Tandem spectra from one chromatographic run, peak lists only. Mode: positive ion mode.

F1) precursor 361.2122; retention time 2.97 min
strong (>30%): 143.956 167.070 169.064 212.043 271.080 309.097 312.124 340.095 343.152 345.131

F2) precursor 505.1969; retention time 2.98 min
strong (>30%): 101.018 107.108 133.060 166.132 209.150 250.245 266.126 353.084 451.554 467.029

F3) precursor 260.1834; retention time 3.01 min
strong (>30%): 117.069 121.034 127.116 160.059 188.059 197.132 209.154 227.164 243.168 258.241

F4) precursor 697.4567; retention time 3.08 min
strong (>30%): 197.079 267.151 319.067 333.085 355.027 390.135 606.655 629.337 685.004 695.409

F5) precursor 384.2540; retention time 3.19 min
strong (>30%): 373.211 373.715 374.216 374.712 382.222
medium (5-30%): 133.086 179.871 347.159 382.185 382.737

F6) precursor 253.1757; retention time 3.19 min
strong (>30%): 150.040 171.067 206.100 211.096 217.100 228.052 233.150 236.098 251.132 251.174

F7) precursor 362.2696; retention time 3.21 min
strong (>30%): 83.090 133.086 155.096 177.095 177.113 186.098 221.130 240.124 327.212 328.654

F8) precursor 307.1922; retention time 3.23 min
strong (>30%): 109.061 137.096 168.932 190.060 219.022 249.103 261.191 289.145 291.201 305.134

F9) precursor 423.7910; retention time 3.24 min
strong (>30%): 219.125 276.156 291.090 392.747 396.715 403.798 412.733 413.245 415.216 415.714

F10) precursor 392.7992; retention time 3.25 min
strong (>30%): 131.068 144.077 177.117 187.079 232.129 265.154 266.158 384.229 384.742 391.207

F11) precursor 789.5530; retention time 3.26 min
strong (>30%): 230.910 287.157 295.167 311.136 366.213 566.070 629.197 640.117 652.146 705.601

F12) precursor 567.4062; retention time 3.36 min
strong (>30%): 181.051 244.019 245.133 309.180 338.200 343.100 521.186 545.312 556.831 565.146

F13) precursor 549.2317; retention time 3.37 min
strong (>30%): 131.048 175.972 196.072 208.062 229.123 344.092 355.110 391.252 437.693 492.268

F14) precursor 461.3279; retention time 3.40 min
strong (>30%): 133.085 144.073 177.105 188.101 232.123 254.137 295.684 450.781 458.780 459.286

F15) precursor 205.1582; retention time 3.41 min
strong (>30%): 93.120 145.843 151.835 178.120 179.131 185.900 186.062 192.038
medium (5-30%): 145.049

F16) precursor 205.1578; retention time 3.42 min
strong (>30%): 113.844 122.831 133.051 136.058 155.047 163.068 173.012 178.117 188.090 196.127

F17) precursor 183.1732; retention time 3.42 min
strong (>30%): 156.136
medium (5-30%): 107.050 125.060 135.067 145.101 151.051 158.141 159.964 160.963 181.117

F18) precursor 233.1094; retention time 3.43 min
strong (>30%): 116.965 149.057 151.076 167.010 174.042 189.004 189.038 191.134 192.076 211.078

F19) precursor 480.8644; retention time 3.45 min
strong (>30%): 133.085 140.179 177.092 177.113 199.123 320.694 342.200 461.271 472.285 479.171

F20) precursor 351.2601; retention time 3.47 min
strong (>30%): 125.093 127.037 162.055 167.049 235.102 250.071 293.141 306.171 308.075 327.385

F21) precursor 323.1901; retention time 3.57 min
strong (>30%): 105.076 119.082 149.065 181.040 182.045 183.102 241.087 259.099 306.172 321.159

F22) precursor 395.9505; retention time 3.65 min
strong (>30%): 111.069 116.065 146.091 196.981 199.123 237.154 331.184 375.182 379.252 394.193

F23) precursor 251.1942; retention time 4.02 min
strong (>30%): 133.079 136.980 155.099 184.003 193.963 204.040 233.062 241.115 249.103 249.142

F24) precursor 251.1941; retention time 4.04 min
strong (>30%): 129.988 165.090 169.087 172.107 173.012 204.083 205.076 212.092 215.111 249.143

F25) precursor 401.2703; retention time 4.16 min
strong (>30%): 125.093 132.061 161.127 167.082 181.042 215.134 221.127 235.117 347.211 383.206

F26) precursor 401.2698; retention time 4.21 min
strong (>30%): 115.043 185.079 193.129 227.134 229.093 243.103 253.216 344.111 359.206 387.232

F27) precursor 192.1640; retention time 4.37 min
strong (>30%): 119.051 127.113 134.139 147.001 152.943 161.057 167.976 170.843 172.018 175.146

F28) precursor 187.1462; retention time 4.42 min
strong (>30%): 109.098 115.036 119.043 139.006 141.095 146.060 155.173 165.025 169.118

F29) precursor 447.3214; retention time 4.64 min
strong (>30%): 102.881 125.089 144.075 191.106 222.060 227.115 253.140 259.095 429.255 439.226

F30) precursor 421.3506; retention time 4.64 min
strong (>30%): 172.920 185.027 225.113 239.135 309.222 347.786 352.668 403.230 419.228 419.275

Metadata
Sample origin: Homo sapiens
Acquired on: maXis
Method: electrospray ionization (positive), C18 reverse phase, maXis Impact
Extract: ethanol-water (1:1)
Material: skin swab
Clinical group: healthy
Dataset: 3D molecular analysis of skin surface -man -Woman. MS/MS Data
